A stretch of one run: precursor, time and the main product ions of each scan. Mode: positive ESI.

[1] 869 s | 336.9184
225.0495 (999), 200.9529 (733), 209.9022 (275), 267.1591 (275), 245.1869 (266), 246.1154 (258), 270.0065 (250), 277.9447 (250), 239.1495 (241), 257.9915 (241), 221.9215 (225), 251.8933 (208), 252.9464 (208), 254.8905 (208), 240.9578 (200), 296.1807 (200), 207.0950 (191), 234.8779 (191), 309.9036 (191), 308.9396 (183), 335.1806 (183), 237.1473 (175), 292.9177 (175), 245.1198 (166), 214.9309 (158), 234.9506 (158), 308.2028 (158), 265.0416 (142)

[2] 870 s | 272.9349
225.0531 (999), 225.0773 (276), 255.2719 (253), 207.1413 (239), 195.1176 (231), 203.9962 (231), 217.0862 (231), 257.1046 (231), 225.1026 (216), 226.0682 (209), 253.1461 (201), 203.0855 (194), 219.1322 (194), 229.0934 (194), 255.1716 (179), 271.2834 (171), 213.0611 (164), 207.1215 (149), 226.0544 (142), 201.1573 (112), 248.7665 (104), 256.2634 (97), 225.8841 (82), 258.2005 (75), 225.2496 (60), 225.8588 (60)

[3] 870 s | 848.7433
226.9510 (999), 575.5069 (444), 551.5051 (304), 362.9244 (209), 430.9248 (94), 551.5411 (85), 412.9773 (76), 306.8891 (69), 225.0635 (66), 226.9771 (63), 430.9059 (63), 498.9073 (62), 294.9398 (61), 394.9691 (61), 576.5128 (61), 714.8171 (60), 200.9501 (57), 352.9205 (57), 356.9093 (57), 267.9193 (55), 577.5056 (55), 436.8688 (54), 431.9174 (53), 256.9611 (51), 352.8934 (51), 354.8920 (51), 444.9846 (51), 243.9432 (50)

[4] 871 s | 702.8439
226.9511 (999), 430.9116 (711), 362.9239 (136), 361.0281 (129), 566.8979 (111), 242.9228 (110), 430.9398 (99), 498.9068 (82), 216.9215 (75), 226.0495 (73), 430.9865 (73), 227.9581 (67), 498.8873 (67), 227.9456 (63), 226.9748 (60), 293.0375 (53), 319.2404 (53), 362.9456 (52), 198.9585 (51), 268.9589 (51), 225.0459 (50), 280.8919 (50), 440.9956 (50), 310.9108 (45), 331.9207 (44), 429.0108 (44), 200.9532 (43), 226.9887 (43)

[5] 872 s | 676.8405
226.9495 (999), 200.9507 (563), 377.3189 (534), 378.3226 (342), 404.9109 (237), 225.0520 (188), 216.9256 (167), 495.2549 (118), 472.8946 (116), 379.3265 (107), 336.9301 (104), 663.4446 (97), 430.9338 (95), 540.8699 (95), 418.9766 (88), 220.9397 (84), 242.9254 (84), 272.9391 (81), 446.9958 (77), 498.9029 (75), 270.9770 (74), 362.9317 (74), 294.9359 (72), 405.9167 (72), 398.9688 (70), 554.8887 (68), 225.0635 (67), 294.8623 (67)

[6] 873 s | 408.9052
195.1248 (999), 272.9422 (490), 226.9517 (397), 311.0393 (358), 225.0519 (264), 379.0211 (240), 196.1336 (215), 299.0089 (196), 325.3053 (162), 393.7209 (162), 268.7980 (157), 277.1134 (152), 301.0931 (152), 195.0898 (147), 324.9106 (147), 407.2733 (147), 284.1835 (142), 300.8966 (142), 359.0484 (142), 200.2269 (132), 272.9576 (132), 303.2325 (132), 337.9271 (132), 363.9672 (132), 279.1660 (127), 286.9695 (127), 335.1441 (127), 225.1370 (122)

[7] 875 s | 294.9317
225.0548 (999), 226.9529 (889), 226.0567 (228), 203.0699 (212), 203.1059 (208), 253.2240 (147), 226.9746 (139), 276.1204 (130), 225.0842 (122), 204.0661 (118), 265.1288 (118), 208.9142 (106), 216.0792 (102), 239.0842 (102), 247.2020 (102), 221.0808 (94), 224.8798 (94), 227.0567 (90), 292.2369 (86), 276.1662 (77), 243.7245 (65), 267.7850 (53), 230.8205 (49), 279.9645 (45)

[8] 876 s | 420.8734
216.9256 (999), 225.0528 (360), 284.9620 (322), 226.9460 (269), 284.9666 (235), 226.0613 (185), 255.2315 (182), 418.4112 (148), 242.7623 (140), 312.9427 (129), 319.9135 (125), 418.2296 (125), 246.0385 (117), 296.9636 (117), 383.6801 (117), 352.0316 (114), 198.9596 (110), 218.9238 (110), 265.0590 (110), 327.8087 (110), 246.9301 (106), 268.9938 (106), 298.8316 (106), 304.2970 (106), 419.3542 (106), 269.0992 (102), 305.0157 (102), 305.1762 (102)

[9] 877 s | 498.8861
226.9516 (999), 225.0531 (175), 226.9733 (157), 362.9288 (134), 361.0269 (95), 226.0539 (63), 294.9349 (60), 227.9606 (41)

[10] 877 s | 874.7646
226.9511 (999), 601.5149 (279), 575.4992 (197), 577.5253 (135), 566.8849 (108), 200.9526 (107), 430.9130 (86), 336.9269 (85), 602.5239 (78), 362.9260 (76), 218.9238 (68), 444.9740 (66), 576.4939 (61), 352.9067 (59), 226.9783 (58), 601.5461 (54), 575.9027 (53), 225.0516 (50), 504.7604 (50), 420.8773 (49), 631.0512 (48), 498.9033 (44), 826.7924 (44), 430.8901 (43), 490.7032 (43), 563.9539 (43), 313.0348 (42), 327.0387 (41)

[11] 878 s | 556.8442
226.9514 (999), 361.0295 (330), 371.2336 (314), 225.0544 (300), 216.9233 (194), 327.0186 (191), 352.8953 (172), 284.9615 (131), 218.9208 (125), 200.9532 (119), 257.2522 (117), 354.8771 (112), 498.8883 (107), 362.9254 (98), 247.0538 (90), 350.9066 (87), 198.9629 (85), 305.0282 (82), 354.8874 (80), 361.0138 (79), 430.9124 (77), 434.9543 (77), 272.9474 (74), 259.9178 (67), 294.9385 (64), 443.9983 (64), 221.1468 (61), 420.9074 (61)

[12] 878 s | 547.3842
305.1388 (999), 226.9539 (396), 323.1501 (327), 225.0476 (188), 306.1361 (167), 489.7980 (125), 336.8017 (105), 361.0278 (77), 522.0627 (64), 362.9290 (60), 489.1400 (60), 467.8283 (59), 471.7997 (59), 226.9713 (57), 318.7920 (56), 346.1626 (55), 503.0463 (54), 410.8570 (53), 471.7747 (53), 472.8913 (50), 211.0244 (49), 345.0521 (47), 398.8360 (46), 408.9146 (45), 306.1765 (42), 307.1395 (42), 453.7778 (41)

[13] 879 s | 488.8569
226.9502 (999), 216.9193 (377), 352.8882 (361), 288.9282 (352), 225.0516 (274), 428.7895 (274), 218.9138 (236), 198.9540 (232), 226.9011 (224), 355.0158 (220), 216.9366 (203), 247.0351 (203), 305.0332 (170), 226.0541 (162), 361.0276 (162), 369.9757 (153), 410.9919 (153), 369.3988 (149), 300.8912 (137), 307.0215 (133), 353.9759 (133), 356.9254 (133), 231.1764 (129), 240.0438 (129), 321.9319 (129), 377.2545 (129), 381.8083 (129), 301.2153 (124)

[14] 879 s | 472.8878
200.9514 (999), 226.9504 (642), 336.9303 (299), 293.0338 (221), 200.9753 (219), 225.0532 (208), 284.9561 (151), 198.9585 (148), 413.2636 (146), 294.9204 (135), 226.8837 (127), 201.8635 (120), 336.9438 (117), 379.0240 (114), 392.8951 (104), 268.0180 (99), 377.9595 (96), 254.9125 (94), 295.9252 (91), 405.1044 (91), 270.9758 (88), 248.0379 (86), 362.8612 (86), 300.9019 (83), 470.4294 (83), 250.8933 (78), 381.8053 (78), 384.8354 (78)

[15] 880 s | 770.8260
226.9518 (999), 566.8846 (136), 362.9252 (123), 430.9126 (106), 498.9094 (74), 634.8823 (72), 498.8883 (71), 361.0273 (67), 225.0561 (66), 216.9226 (65), 293.0303 (56), 228.9551 (43)

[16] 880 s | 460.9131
198.9527 (999), 226.9529 (371), 363.3089 (274), 198.9753 (268), 225.0509 (263), 418.8747 (188), 200.9163 (177), 226.9644 (177), 282.8998 (177), 324.8719 (177), 338.3887 (177), 361.0323 (177), 200.8794 (171), 338.9042 (171), 352.8995 (171), 229.9979 (166), 356.0294 (166), 363.1878 (166), 403.3501 (166), 424.8959 (166), 427.9558 (160), 355.0279 (154), 403.2947 (154), 428.7923 (154), 227.0267 (148), 236.9658 (148), 239.9087 (148), 275.8814 (148)

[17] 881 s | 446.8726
226.9502 (999), 242.9263 (903), 288.9242 (448), 265.0416 (330), 352.8992 (330), 445.3017 (316), 216.9171 (272), 352.9944 (272), 282.2205 (257), 238.9233 (250), 402.8952 (250), 236.8880 (242), 241.0196 (242), 315.1780 (235), 370.8271 (235), 392.3461 (228), 325.9047 (220), 413.9898 (220), 258.9168 (213), 343.0113 (213), 349.9703 (213), 199.1259 (206), 207.1171 (206), 226.8100 (206), 284.0106 (206), 318.9724 (206), 252.9951 (198), 283.0466 (198)

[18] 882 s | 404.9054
200.9503 (999), 195.1239 (731), 379.0232 (234), 226.9451 (206), 294.9096 (201), 347.9907 (195), 242.9269 (190), 225.0474 (184), 267.0891 (184), 311.0418 (184), 206.9518 (179), 209.0625 (179), 220.9329 (173), 259.2076 (173), 208.8810 (167), 235.9959 (167), 239.9395 (167), 246.9229 (167), 317.8688 (167), 367.3246 (167), 267.0115 (162), 360.3346 (162), 216.9194 (156), 223.0654 (156), 303.9126 (156), 358.9904 (156), 202.9982 (151), 240.9602 (151)

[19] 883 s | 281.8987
280.0977 (999), 250.1804 (760), 202.0484 (401), 250.1995 (338), 250.2250 (281), 243.8799 (246), 196.9953 (218), 205.1105 (218), 198.9423 (211), 219.0620 (204), 225.0474 (190), 264.1750 (190), 263.2329 (183), 241.0838 (169), 251.2305 (169), 261.1458 (169), 201.0465 (162), 197.1005 (155), 203.0746 (155), 279.0943 (155), 217.0998 (141), 220.0623 (141), 227.1259 (134), 265.2136 (127), 230.9438 (113), 280.2873 (98), 250.9467 (91), 276.9401 (91)

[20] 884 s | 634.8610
226.9498 (999), 362.9247 (463), 430.9157 (323), 225.0535 (263), 294.9393 (130), 361.0201 (98), 430.9774 (92), 361.0298 (68), 430.9389 (51), 225.0383 (50), 355.0288 (50), 226.0611 (49), 457.8916 (49), 257.2228 (47), 268.9031 (47), 363.9345 (47), 498.8913 (47), 361.0497 (46), 250.8919 (45), 352.9152 (45), 432.8375 (45), 451.1743 (42), 362.0306 (41), 430.9600 (41), 560.8791 (41)

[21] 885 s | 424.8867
245.1165 (999), 246.1206 (203), 288.9153 (155), 226.9521 (111), 239.1489 (99), 203.0698 (88), 239.1803 (72), 220.9383 (70), 218.9222 (67), 240.1557 (54)

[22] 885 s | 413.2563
226.9492 (999), 387.9813 (363), 216.9146 (265), 315.9585 (235), 345.0581 (235), 225.0568 (222), 234.9037 (209), 345.0732 (201), 394.2647 (196), 385.0005 (179), 225.0819 (171), 196.1132 (158), 252.9878 (158), 366.9374 (158), 341.2501 (154), 302.1507 (149), 348.2506 (145), 228.1768 (141), 343.2183 (137), 352.2930 (137), 370.9952 (137), 216.9306 (132), 402.9382 (132), 236.0735 (128), 243.9659 (128), 304.8580 (128), 315.1509 (128), 217.9283 (124)

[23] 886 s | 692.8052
226.9520 (999), 225.0521 (557), 226.9744 (298), 430.9164 (286), 288.9178 (251), 352.8926 (247), 361.0259 (242), 361.0397 (221), 200.9525 (198), 216.9286 (198), 420.8945 (172), 346.8907 (168), 377.3169 (144), 488.8661 (137), 362.9255 (135), 383.0070 (123), 478.9074 (121), 218.9238 (116), 379.0300 (116), 232.9070 (112), 294.9297 (112), 294.9394 (112), 216.9180 (102), 586.9651 (102), 242.9235 (98), 307.8972 (98), 403.0703 (98), 212.9784 (88)

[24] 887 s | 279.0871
201.0464 (999), 219.0602 (862), 202.0505 (692), 220.0578 (482), 219.0971 (268), 202.9999 (244), 202.0680 (161), 200.0775 (151), 234.1816 (151), 220.1009 (146), 235.1595 (146), 246.1370 (136), 246.1610 (136), 195.9932 (132), 232.9207 (132), 238.0557 (122), 253.1777 (122), 218.1724 (117), 219.0302 (117), 244.2003 (117), 246.1226 (117), 233.0679 (107), 237.1873 (107), 234.8615 (97), 202.9001 (88), 226.9529 (88), 232.1807 (83), 205.0492 (58)

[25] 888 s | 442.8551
346.9850 (999), 308.8965 (643), 225.0543 (525), 226.9606 (517), 262.9047 (491), 198.9542 (449), 260.8951 (372), 345.9861 (339), 306.8860 (305), 349.0767 (296), 242.9079 (288), 216.9329 (271), 226.9460 (271), 250.9685 (271), 324.8471 (271), 263.9288 (262), 327.0027 (262), 377.2366 (262), 264.8896 (254), 265.1837 (254), 322.8802 (254), 396.8434 (254), 316.9606 (245), 208.9053 (237), 227.0452 (237), 252.8977 (237), 261.9207 (237), 284.9633 (237)

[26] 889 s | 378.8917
195.1210 (999), 208.8807 (507), 337.9774 (500), 377.3199 (484), 251.1795 (400), 309.9171 (384), 240.8987 (377), 199.0244 (323), 377.2455 (292), 345.2092 (284), 377.1474 (277), 200.9445 (246), 226.9483 (246), 377.2991 (238), 257.9743 (230), 347.3228 (230), 253.1997 (223), 194.8761 (215), 201.8613 (215), 207.8712 (215), 218.8785 (215), 211.0014 (207), 302.0927 (207), 322.9104 (207), 343.9390 (207), 225.9163 (200), 338.1719 (200), 342.3057 (200)

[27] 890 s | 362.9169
226.9533 (999), 225.0547 (802), 226.9651 (190), 226.9760 (124), 233.1263 (88), 243.1799 (86), 305.9040 (75), 197.1242 (71), 360.3287 (69), 198.1055 (64), 262.2280 (60), 198.8840 (57), 224.9212 (57), 251.1771 (55), 347.2971 (55), 225.8864 (53), 267.9779 (53), 294.0243 (53), 211.0059 (51), 227.0198 (51), 245.1102 (49), 266.8915 (49), 340.1792 (49), 199.9129 (46), 226.9967 (46), 315.1998 (46), 226.0590 (44), 295.0147 (42)

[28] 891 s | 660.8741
226.9527 (999), 225.0547 (498), 361.0273 (220), 200.9518 (206), 592.9082 (206), 225.0697 (198), 227.9551 (198), 430.9190 (195), 362.9296 (182), 242.9241 (165), 428.9571 (151), 420.9055 (149), 266.0419 (143), 290.9454 (143), 466.9991 (140), 281.9033 (135), 527.0045 (129), 216.9263 (127), 220.9329 (118), 280.9425 (118), 459.2782 (118), 265.0559 (116), 288.9261 (116), 357.1587 (113), 376.1908 (102), 366.9638 (99), 438.1751 (99), 232.8973 (94)

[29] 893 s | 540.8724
336.9259 (999), 200.9527 (500), 225.0498 (353), 327.1985 (283), 226.9547 (229), 404.9164 (102), 512.9880 (90), 288.9195 (85), 243.2312 (79), 384.9056 (79), 404.8940 (74), 270.9768 (73), 352.8173 (70), 242.9436 (65), 337.9299 (63), 224.9051 (59), 379.0228 (57), 396.9807 (57), 283.9229 (56), 265.0409 (54), 405.9182 (54), 415.7382 (54), 255.2303 (53), 319.7903 (53), 198.9423 (51), 457.6908 (51), 361.0265 (49), 378.9899 (49)

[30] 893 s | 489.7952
226.9509 (999), 216.9249 (385), 225.0519 (304), 226.9699 (207), 284.9949 (198), 288.9240 (149), 487.4105 (144), 355.0092 (132), 284.9196 (126), 306.8867 (121), 486.9471 (115), 400.0427 (112), 243.1608 (106), 388.2724 (103), 489.7933 (98), 220.9306 (95), 327.9307 (95), 416.9626 (95), 199.1453 (92), 204.0246 (92), 226.0498 (92), 362.8612 (89), 419.3479 (89), 422.8662 (86), 430.8679 (86), 266.0394 (83), 303.8966 (83), 325.0292 (83)
